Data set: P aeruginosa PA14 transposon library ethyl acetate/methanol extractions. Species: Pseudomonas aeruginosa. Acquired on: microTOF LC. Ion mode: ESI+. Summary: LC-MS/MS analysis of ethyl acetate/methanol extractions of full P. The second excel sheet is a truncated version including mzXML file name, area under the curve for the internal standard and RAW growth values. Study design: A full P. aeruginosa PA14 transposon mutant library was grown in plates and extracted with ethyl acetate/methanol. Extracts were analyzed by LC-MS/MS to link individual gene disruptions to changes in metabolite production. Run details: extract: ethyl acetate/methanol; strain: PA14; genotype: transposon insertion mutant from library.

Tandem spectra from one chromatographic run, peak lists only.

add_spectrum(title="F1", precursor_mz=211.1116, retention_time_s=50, peakList={168.0711: 1000, 196.0685: 182, 182.0871: 167, 169.0768: 149, 183.0922: 137, 110.0707: 107, 171.8533: 107, 192.0511: 104, 182.1989: 93, 193.0860: 93, 140.0545: 90, 179.0635: 90, 153.0772: 81, 70.0719: 78})

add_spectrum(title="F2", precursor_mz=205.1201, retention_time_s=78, peakList={146.0608: 1000, 143.0781: 791, 118.0689: 618, 142.0687: 439, 144.0836: 306, 159.0924: 292, 188.0701: 244, 145.0898: 184, 170.0661: 184, 119.0715: 173, 115.0583: 159, 117.0657: 139, 130.0717: 133, 155.0629: 127})

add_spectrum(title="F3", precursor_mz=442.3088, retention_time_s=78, peakList={230.1159: 1000, 86.0965: 218, 213.0903: 170, 231.1176: 157, 244.1317: 141, 197.1307: 133, 147.0802: 117, 253.1311: 98, 136.0700: 90, 308.0984: 85, 121.0792: 74, 185.1618: 72, 227.1084: 72, 192.9972: 66})

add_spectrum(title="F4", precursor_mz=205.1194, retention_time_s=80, peakList={146.0636: 1000, 118.0711: 397, 143.0771: 330, 188.0725: 281, 117.0597: 261, 144.0834: 234, 130.0700: 221, 147.0659: 172, 142.0698: 150, 115.0583: 145, 170.0611: 140, 159.1052: 134, 89.0369: 65, 119.0677: 56})

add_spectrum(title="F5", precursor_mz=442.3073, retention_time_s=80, peakList={230.1156: 1000, 213.0919: 395, 147.0803: 227, 86.1007: 140, 185.1706: 115, 233.0635: 115, 234.0731: 96, 227.1019: 90, 70.0665: 79, 173.1257: 79, 353.0034: 68, 362.1882: 68, 366.0561: 63, 185.0925: 58})

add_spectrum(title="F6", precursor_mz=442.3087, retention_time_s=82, peakList={230.1169: 1000, 213.0914: 329, 185.1728: 198, 244.1309: 182, 169.1399: 141, 147.0570: 118, 86.0979: 108, 233.0731: 103, 214.1046: 90, 167.0738: 82, 212.1097: 82, 156.1283: 80, 178.9951: 64, 310.1606: 64})

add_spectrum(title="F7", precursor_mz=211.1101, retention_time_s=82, peakList={168.0699: 1000, 169.0736: 457, 183.0948: 409, 196.0689: 338, 197.0713: 170, 182.0955: 145, 183.1637: 99, 181.1012: 74, 138.1299: 61, 198.0777: 56, 170.0911: 48})

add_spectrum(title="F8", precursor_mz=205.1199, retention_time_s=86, peakList={143.0748: 1000, 146.0635: 979, 118.0696: 966, 144.0823: 577, 142.0675: 540, 115.0591: 319, 132.0800: 237, 117.0629: 236, 130.0671: 219, 170.0616: 152, 91.0574: 142, 159.0971: 133, 188.0759: 104, 119.0706: 100})

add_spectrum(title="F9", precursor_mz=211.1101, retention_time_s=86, peakList={168.0699: 1000, 183.0942: 817, 196.0666: 595, 182.0864: 385, 197.0693: 203, 169.0738: 138, 167.0573: 86, 143.0650: 81, 179.0589: 81, 110.0772: 67, 118.0613: 64, 171.0602: 54, 172.0704: 54, 128.0646: 52})

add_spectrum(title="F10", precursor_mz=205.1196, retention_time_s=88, peakList={118.0680: 1000, 143.0764: 516, 144.0847: 426, 146.0636: 424, 115.0589: 306, 142.0699: 222, 170.0660: 215, 159.0972: 183, 130.0708: 175, 117.0650: 167, 91.0565: 143, 119.0709: 130, 188.0697: 130, 132.0856: 127})

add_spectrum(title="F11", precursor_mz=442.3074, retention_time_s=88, peakList={230.1181: 1000, 213.0885: 203, 86.1024: 107, 233.0766: 99, 231.1175: 82, 214.0972: 77, 197.1278: 69, 70.0717: 67, 185.1684: 64, 329.1794: 64, 169.1315: 60, 133.0636: 50, 147.0828: 49, 213.1649: 49})

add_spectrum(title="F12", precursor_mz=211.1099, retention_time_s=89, peakList={168.0712: 1000, 183.0970: 436, 196.0666: 248, 169.0713: 224, 182.0895: 144, 181.0818: 108, 184.0939: 102, 154.0769: 91, 197.0678: 73, 133.0459: 69, 172.1122: 58, 193.0768: 58, 166.0700: 57, 144.0884: 49})

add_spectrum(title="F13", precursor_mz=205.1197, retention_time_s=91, peakList={146.0647: 1000, 118.0697: 967, 115.0597: 487, 132.0820: 335, 143.0746: 297, 142.0681: 251, 170.0626: 188, 130.0678: 183, 144.0838: 180, 188.0739: 180, 119.0717: 135, 117.0622: 112, 131.0684: 99, 74.0277: 91})

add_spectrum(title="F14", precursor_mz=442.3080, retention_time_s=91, peakList={230.1164: 1000, 244.1326: 167, 213.0880: 137, 233.0702: 129, 185.1663: 77, 130.0488: 60, 350.0873: 60, 231.1212: 57, 70.0657: 55, 133.0534: 55, 215.0967: 55, 122.1336: 54, 188.2014: 51, 185.0977: 49})

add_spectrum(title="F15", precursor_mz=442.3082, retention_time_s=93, peakList={230.1163: 1000, 233.0755: 258, 213.0908: 160, 86.1007: 99, 244.1286: 98, 147.0802: 93, 232.1170: 78, 185.1705: 65, 100.0769: 62, 347.1237: 57, 314.1473: 54, 331.1602: 54, 227.0945: 47, 133.0607: 46})

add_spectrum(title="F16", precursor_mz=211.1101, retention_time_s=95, peakList={168.0721: 1000, 196.0690: 428, 183.0946: 212, 169.0715: 195, 197.0697: 128, 181.0820: 80, 184.0965: 49, 182.0942: 40, 170.0946: 34, 72.0922: 30, 166.0649: 30, 179.0719: 30, 152.1321: 29, 82.0700: 27})

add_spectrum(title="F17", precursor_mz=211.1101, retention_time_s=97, peakList={168.0718: 1000, 196.0650: 477, 183.0948: 400, 169.0727: 116, 197.0687: 87, 182.0843: 55, 118.0545: 39, 193.0770: 31, 167.0699: 28, 139.9790: 27, 184.0974: 27, 156.0726: 26, 70.0718: 25, 154.0676: 24})

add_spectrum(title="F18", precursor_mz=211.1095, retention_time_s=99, peakList={168.0720: 1000, 183.0958: 405, 196.0676: 235, 169.0709: 130, 197.0666: 72, 184.0965: 57, 167.0661: 45, 141.0611: 38, 182.0878: 38, 181.0803: 35})

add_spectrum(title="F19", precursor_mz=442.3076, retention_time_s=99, peakList={230.1172: 1000, 233.0728: 641, 244.1351: 385, 213.0956: 353, 147.0792: 220, 185.1681: 182, 70.0712: 105, 173.1298: 86, 86.1001: 85, 133.0645: 82, 227.1027: 74, 214.1321: 64, 231.1147: 64, 169.1420: 63})

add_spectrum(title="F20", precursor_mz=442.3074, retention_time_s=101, peakList={230.1178: 1000, 244.1322: 624, 233.0690: 510, 213.0933: 297, 147.0788: 262, 86.1007: 246, 227.1140: 202, 70.0693: 183, 185.1675: 174, 130.0561: 137, 245.1232: 103, 231.1141: 90, 232.1269: 88, 197.1256: 71})

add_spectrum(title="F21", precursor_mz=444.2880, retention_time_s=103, peakList={244.1316: 1000, 147.0797: 389, 230.1152: 289, 173.1320: 212, 227.1090: 207, 130.0507: 182, 245.1334: 158, 185.1682: 146, 86.0967: 120, 148.0813: 106, 213.0869: 86, 169.1392: 79, 231.1122: 72, 128.1115: 58})

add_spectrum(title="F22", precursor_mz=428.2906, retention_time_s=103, peakList={244.1302: 1000, 147.0803: 677, 245.1325: 198, 157.1337: 166, 187.1128: 104, 129.0668: 92, 182.9914: 88, 86.1003: 85, 227.1098: 71, 251.0871: 69, 130.0551: 67, 241.0981: 67, 314.1667: 67, 250.1184: 65})

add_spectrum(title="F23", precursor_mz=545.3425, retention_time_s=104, peakList={215.1415: 1000, 230.1183: 549, 119.0876: 420, 316.1911: 214, 331.1643: 212, 216.1465: 193, 298.1832: 140, 332.1664: 138, 202.1242: 134, 195.0782: 115, 213.0916: 101, 283.1005: 99, 199.1092: 82, 317.1992: 80})

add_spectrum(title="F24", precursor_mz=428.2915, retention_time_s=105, peakList={244.1344: 1000, 147.0829: 214, 86.1026: 139, 130.0562: 115, 245.1329: 113, 157.1369: 101, 217.1210: 83, 227.1092: 76, 70.0666: 68, 313.1545: 64, 325.1680: 62, 203.1065: 56, 233.1220: 56, 213.1277: 52})

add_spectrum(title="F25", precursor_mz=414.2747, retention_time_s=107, peakList={244.1332: 1000, 147.0800: 379, 213.1264: 337, 143.1227: 137, 116.0754: 100, 130.0526: 100, 214.1257: 93, 227.1025: 88, 70.0697: 81, 245.1292: 81, 144.0429: 39, 148.0815: 36, 110.0707: 35, 334.6848: 35})

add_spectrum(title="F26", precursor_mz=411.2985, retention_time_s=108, peakList={213.1276: 1000, 244.1316: 566, 171.1483: 306, 147.0775: 135, 143.1187: 108, 227.1045: 96, 214.1351: 91, 389.2553: 77, 365.1383: 73, 115.0886: 69, 215.1372: 69, 308.1326: 69, 217.1096: 65, 139.0907: 64})

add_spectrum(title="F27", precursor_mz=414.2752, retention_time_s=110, peakList={244.1334: 1000, 213.1288: 742, 147.0814: 453, 245.1340: 211, 70.0680: 134, 214.1298: 113, 171.1552: 105, 143.1249: 95, 130.0536: 93, 86.0990: 79, 227.1089: 69, 116.0727: 64, 172.1572: 49, 199.1051: 47})

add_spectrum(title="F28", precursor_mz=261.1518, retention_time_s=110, peakList={107.0530: 1000, 136.0775: 324, 154.0752: 295, 98.0648: 238, 91.0571: 222, 155.0846: 195, 119.0520: 193, 70.0702: 174, 153.0693: 104, 108.0593: 100, 146.0618: 93, 105.0540: 82, 137.0851: 81, 84.0450: 70})

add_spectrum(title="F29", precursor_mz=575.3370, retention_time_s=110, peakList={428.2169: 1000, 217.1358: 499, 331.1660: 309, 429.2095: 235, 245.1259: 212, 120.0851: 207, 332.1545: 153, 244.1330: 151, 323.1693: 136, 226.1176: 132, 246.1395: 91, 216.0982: 89, 230.1294: 84, 346.0916: 84})

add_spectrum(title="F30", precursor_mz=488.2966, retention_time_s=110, peakList={341.1871: 1000, 229.1600: 576, 182.0500: 496, 217.1351: 418, 244.1329: 406, 147.0804: 291, 171.0800: 240, 199.0750: 231, 120.0855: 208, 245.1292: 178, 246.1389: 178, 318.1371: 160, 130.0596: 145, 230.1556: 145})

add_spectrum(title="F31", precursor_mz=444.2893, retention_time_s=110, peakList={244.1321: 1000, 231.1033: 304, 230.1190: 284, 227.1051: 256, 147.0759: 227, 173.1331: 207, 185.1707: 202, 130.0561: 182, 201.1273: 148, 197.1281: 136, 215.1519: 134, 261.1285: 116, 208.1425: 114, 213.0897: 99})

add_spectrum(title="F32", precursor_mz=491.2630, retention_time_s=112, peakList={229.1588: 1000, 182.0497: 323, 341.1888: 200, 244.1335: 172, 171.0797: 166, 263.0779: 135, 215.1437: 125, 246.0486: 118, 147.0844: 105, 154.0508: 104, 427.2241: 97, 245.1276: 85, 217.1270: 72, 187.0927: 71})

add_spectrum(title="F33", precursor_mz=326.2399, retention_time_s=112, peakList={213.1277: 1000, 70.0701: 224, 116.0783: 148, 220.1180: 104, 183.1496: 93, 101.0936: 75, 172.0496: 73, 250.0984: 71, 72.0599: 67, 243.1315: 67, 156.0808: 65, 180.0972: 65, 188.0705: 65, 208.1112: 63})

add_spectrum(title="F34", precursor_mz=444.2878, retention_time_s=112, peakList={244.1326: 1000, 147.0826: 795, 173.1297: 391, 70.0683: 232, 227.1122: 214, 231.1062: 190, 230.1160: 150, 245.1285: 144, 86.0988: 128, 263.1265: 125, 93.0508: 122, 128.1082: 119, 346.0089: 116, 134.0628: 113})

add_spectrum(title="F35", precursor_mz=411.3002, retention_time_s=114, peakList={213.1265: 1000, 116.0750: 152, 214.1287: 135, 171.1501: 63, 70.0696: 58, 72.0843: 25})

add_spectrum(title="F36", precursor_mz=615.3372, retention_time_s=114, peakList={247.1152: 1000, 369.1805: 192, 249.1117: 190, 240.1381: 126, 351.1713: 117, 248.1163: 114, 181.0995: 105, 466.2339: 102, 352.1488: 84, 129.1041: 78, 222.1297: 68, 209.0941: 66, 376.1585: 65, 150.0584: 49})

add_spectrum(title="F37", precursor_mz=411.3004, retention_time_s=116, peakList={213.1265: 1000, 116.0735: 315, 171.1517: 179, 214.1293: 168, 215.1346: 50, 173.1176: 48, 165.0572: 44, 117.0733: 37, 197.1373: 36, 199.1651: 35, 126.0603: 34, 155.1188: 34, 169.1485: 34, 238.0497: 34})

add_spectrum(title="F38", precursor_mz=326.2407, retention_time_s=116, peakList={213.1283: 1000, 183.1548: 129, 229.1570: 118, 86.1038: 113, 214.1314: 92, 70.0704: 54, 172.0481: 53, 116.0720: 46, 72.0870: 45, 180.1144: 43, 175.1363: 41, 191.0368: 39, 146.0361: 36, 169.1403: 34})

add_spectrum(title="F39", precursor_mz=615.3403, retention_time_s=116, peakList={247.1134: 1000, 209.0928: 187, 129.1047: 161, 150.0640: 160, 369.1810: 146, 229.1629: 135, 240.1421: 105, 213.0961: 84, 368.1588: 78, 257.1228: 76, 258.1189: 74, 249.1080: 73, 340.2233: 71, 181.1055: 70})

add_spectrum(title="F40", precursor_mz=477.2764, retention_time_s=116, peakList={229.1563: 1000, 151.0670: 405, 150.0572: 301, 237.1263: 285, 378.1324: 271, 157.0999: 240, 214.0576: 240, 230.1581: 222, 263.0676: 208, 168.0644: 206, 231.0366: 100, 280.0475: 97, 70.0719: 95, 249.1920: 91})

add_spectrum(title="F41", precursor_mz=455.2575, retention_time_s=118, peakList={215.1421: 1000, 70.0674: 125, 169.1380: 101, 167.0802: 83, 245.1222: 75, 102.0571: 61, 181.1065: 45, 195.0799: 42, 216.1407: 41, 282.1507: 41, 266.1648: 40, 137.1058: 39, 213.0894: 38, 355.7278: 37})

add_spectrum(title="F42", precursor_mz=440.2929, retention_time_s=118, peakList={212.1069: 1000, 229.1581: 556, 184.1104: 420, 327.1761: 399, 213.1106: 365, 196.0648: 250, 195.0842: 205, 211.1455: 184, 197.0639: 156, 230.1142: 156, 86.1044: 149, 83.0663: 135, 114.0584: 135, 191.0896: 128})

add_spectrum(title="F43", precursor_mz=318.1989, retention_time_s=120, peakList={300.1720: 1000, 227.1221: 584, 130.0695: 460, 84.0847: 355, 301.1722: 339, 255.1182: 263, 244.1717: 179, 125.0786: 174, 282.1673: 158, 147.1139: 150, 199.1288: 142, 70.0686: 121, 103.0914: 118, 165.0778: 113})

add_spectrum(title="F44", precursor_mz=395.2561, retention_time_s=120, peakList={266.1279: 1000, 217.1252: 587, 110.0759: 552, 155.0967: 448, 249.0983: 278, 70.0718: 230, 248.1193: 227, 363.1839: 227, 328.1439: 177, 221.1118: 158, 267.1220: 158, 218.1270: 142, 82.0700: 129, 166.0817: 129})

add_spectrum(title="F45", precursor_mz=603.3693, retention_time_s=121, peakList={244.1336: 1000, 197.1346: 203, 147.0802: 126, 169.1339: 95, 245.1348: 91, 227.1094: 80, 261.1266: 74, 360.1875: 68, 136.0751: 44, 233.1244: 43, 407.1888: 40, 137.0832: 33, 314.1899: 31, 326.1725: 31})

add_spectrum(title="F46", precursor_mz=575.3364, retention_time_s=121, peakList={428.2158: 1000, 331.1670: 578, 245.1366: 562, 217.1322: 490, 226.1204: 286, 332.1704: 221, 341.1550: 215, 230.1175: 199, 218.1362: 188, 215.1434: 185, 314.1458: 158, 429.2115: 144, 244.1428: 139, 266.1332: 136})

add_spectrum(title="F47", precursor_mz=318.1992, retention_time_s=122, peakList={300.1772: 1000, 244.1668: 380, 153.1058: 312, 227.1202: 309, 255.1183: 248, 84.0836: 229, 181.0995: 200, 301.1725: 177, 125.0740: 170, 173.1342: 161, 217.1338: 144, 147.1159: 142, 70.0683: 116, 226.1543: 115})

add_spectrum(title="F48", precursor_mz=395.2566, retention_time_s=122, peakList={266.1283: 1000, 110.0772: 906, 155.0972: 722, 217.1240: 582, 249.0975: 434, 314.1768: 322, 345.1744: 249, 267.1324: 244, 363.1797: 229, 248.1161: 226, 245.1131: 223, 70.0687: 164, 322.1760: 164, 328.1554: 151})

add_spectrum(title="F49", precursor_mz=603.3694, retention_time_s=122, peakList={244.1329: 1000, 197.1334: 152, 147.0806: 138, 245.1341: 117, 169.1335: 100, 407.1953: 97, 261.1270: 79, 227.1069: 56, 136.0794: 53, 233.1294: 47, 203.1062: 31, 360.1933: 31, 504.2438: 26, 457.2420: 26})

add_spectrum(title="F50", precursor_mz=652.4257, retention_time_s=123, peakList={314.1758: 1000, 217.1213: 386, 339.2063: 225, 322.1812: 138, 315.1784: 137, 208.1114: 123, 321.1898: 105, 634.3522: 103, 211.1490: 90, 209.0939: 89, 276.1723: 88, 181.1022: 61, 226.1190: 55, 294.1932: 53})

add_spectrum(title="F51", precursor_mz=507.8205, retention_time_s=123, peakList={217.1227: 1000, 314.1737: 479, 328.1865: 304, 266.1249: 248, 346.1567: 233, 474.2138: 229, 155.0874: 222, 213.1210: 218, 491.2274: 170, 302.1670: 159, 246.1321: 146, 363.1861: 138, 477.2777: 132, 345.1835: 129})

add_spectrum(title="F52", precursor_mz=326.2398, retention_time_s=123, peakList={183.1518: 1000, 208.1074: 541, 229.1619: 495, 276.1732: 281, 86.1011: 276, 321.1960: 231, 146.0332: 194, 184.1543: 180, 181.1079: 148, 185.1620: 144, 116.0773: 142, 209.0970: 139, 277.1806: 137, 215.1384: 128})

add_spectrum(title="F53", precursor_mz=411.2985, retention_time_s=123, peakList={213.1285: 1000, 171.1536: 450, 214.1296: 233, 70.0665: 133, 263.1055: 106, 139.0906: 103, 227.0659: 97, 72.0815: 94, 223.1306: 94, 144.0580: 92, 182.0698: 86, 383.1943: 86, 199.1558: 83, 257.1122: 83})

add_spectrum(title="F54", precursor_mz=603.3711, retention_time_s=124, peakList={244.1331: 1000, 147.0803: 220, 197.1321: 142, 169.1362: 116, 136.0792: 114, 360.1940: 98, 245.1356: 97, 504.2501: 74, 227.1031: 74, 407.1967: 64, 261.1249: 59, 233.1332: 56, 198.1372: 32, 457.2498: 28})

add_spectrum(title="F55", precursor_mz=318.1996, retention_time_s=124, peakList={300.1755: 1000, 227.1205: 583, 153.1065: 319, 244.1697: 312, 301.1733: 289, 70.0660: 214, 120.0867: 206, 181.0978: 203, 125.0767: 196, 102.0933: 188, 283.1363: 171, 84.0835: 168, 142.0683: 166, 255.1156: 166})

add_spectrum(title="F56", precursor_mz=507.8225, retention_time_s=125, peakList={217.1234: 1000, 314.1737: 583, 266.1278: 474, 474.2196: 377, 363.1819: 325, 491.2452: 224, 315.1793: 196, 473.2245: 193, 110.0742: 164, 346.1568: 164, 328.1862: 156, 191.0859: 146, 345.1700: 146, 364.1789: 120})

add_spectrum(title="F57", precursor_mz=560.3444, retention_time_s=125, peakList={217.1228: 1000, 231.1031: 415, 203.1075: 289, 185.0927: 65, 330.2013: 55, 199.1099: 52, 232.1043: 50, 218.1237: 49, 140.0731: 36, 211.1461: 31, 86.0989: 30, 70.0693: 26, 312.1965: 26, 168.0686: 25})

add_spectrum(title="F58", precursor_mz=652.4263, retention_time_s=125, peakList={314.1750: 1000, 217.1187: 369, 322.1769: 284, 315.1794: 235, 634.3543: 196, 339.2073: 188, 208.1122: 144, 211.1450: 140, 180.1206: 136, 195.1197: 108, 427.2621: 96, 209.0953: 92, 321.1916: 87, 213.1289: 84})

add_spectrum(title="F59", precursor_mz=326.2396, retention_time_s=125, peakList={229.1593: 1000, 70.0713: 216, 183.1570: 194, 181.0994: 191, 208.1034: 191, 214.1351: 185, 211.1457: 169, 184.1574: 160, 276.1783: 160, 190.0367: 154, 215.1415: 141, 185.1621: 135, 203.0610: 132, 86.0986: 122})

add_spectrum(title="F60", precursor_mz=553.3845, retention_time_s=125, peakList={244.1323: 1000, 211.1485: 207, 212.1074: 178, 147.0798: 166, 245.1371: 135, 183.1520: 111, 195.0872: 98, 201.1250: 93, 327.1723: 89, 167.0838: 74, 229.1613: 73, 184.1128: 70, 310.2121: 69, 70.0719: 53})
